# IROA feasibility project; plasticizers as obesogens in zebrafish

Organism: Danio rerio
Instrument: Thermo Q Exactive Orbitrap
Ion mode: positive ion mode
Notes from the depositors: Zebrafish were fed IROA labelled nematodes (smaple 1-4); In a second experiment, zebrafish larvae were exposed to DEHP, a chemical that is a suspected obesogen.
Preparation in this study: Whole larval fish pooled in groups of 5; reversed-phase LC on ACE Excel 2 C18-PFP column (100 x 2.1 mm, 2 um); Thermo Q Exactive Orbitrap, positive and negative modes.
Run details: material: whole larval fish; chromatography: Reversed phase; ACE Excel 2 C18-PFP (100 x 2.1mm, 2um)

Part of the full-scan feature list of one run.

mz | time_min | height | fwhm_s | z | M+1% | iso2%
183.539 | 0.79 | 5.8e4 | 2 | - | - | -
291.130 | 0.79 | 2.4e5 | 2 | 1 | 10 | -
273.120 | 0.79 | 1.7e5 | 1 | - | - | -
251.196 | 0.79 | 9.5e4 | 1 | - | - | -
332.093 | 0.79 | 7.3e4 | 2 | - | - | -
126.052 | 0.79 | 6.5e4 | 1 | - | - | -
145.026 | 0.79 | 5.0e4 | 1 | - | - | -
352.244 | 0.79 | 4.3e4 | 1 | - | - | -
195.047 | 0.79 | 1.9e5 | 2 | 2 | 19 | -
134.117 | 0.79 | 1.8e5 | 2 | - | - | -
79.520 | 0.79 | 1.1e5 | 8 | - | - | -
81.014 | 0.79 | 6.7e4 | 6 | - | - | -
102.013 | 0.79 | 5.6e4 | 10 | - | - | -
145.954 | 0.79 | 5.2e4 | 2 | - | - | -
102.518 | 0.79 | 4.7e4 | 2 | - | - | -
137.527 | 0.80 | 2.6e5 | 2 | - | - | -
116.046 | 0.80 | 2.5e5 | 2 | - | - | -
181.033 | 0.80 | 2.1e5 | 2 | - | - | -
274.092 | 0.80 | 8.6e4 | 2 | - | - | -
202.039 | 0.80 | 7.4e4 | 2 | - | - | -
243.004 | 0.80 | 4.9e4 | 1 | - | - | -
128.521 | 0.80 | 3.7e5 | 2 | - | - | -
114.055 | 0.80 | 1.6e5 | 3 | - | - | -
126.018 | 0.80 | 5.9e4 | 3 | - | - | -
148.096 | 0.80 | 4.7e4 | 2 | - | - | -
106.111 | 0.80 | 1.0e5 | 1 | - | - | -
143.579 | 0.80 | 7.4e4 | 2 | - | - | -
154.967 | 0.80 | 5.5e4 | 26 | - | - | -
119.516 | 0.80 | 5.3e4 | 1 | - | - | -
149.034 | 0.80 | 4.6e4 | 2 | - | - | -
90.548 | 0.80 | 4.4e4 | 1 | - | - | -
182.067 | 0.80 | 4.3e4 | 2 | - | - | -
198.062 | 0.81 | 9.4e4 | 3 | - | - | -
126.972 | 0.81 | 4.3e4 | 8 | - | - | -
148.043 | 0.81 | 1.2e5 | 2 | - | - | -
222.096 | 0.81 | 5.5e4 | 3 | - | - | -
114.971 | 0.81 | 5.1e4 | 298 | - | - | -
102.535 | 0.81 | 4.5e4 | 3 | - | - | -
105.104 | 0.81 | 2.3e5 | 3 | - | - | -
117.055 | 0.81 | 1.3e5 | 3 | - | - | -
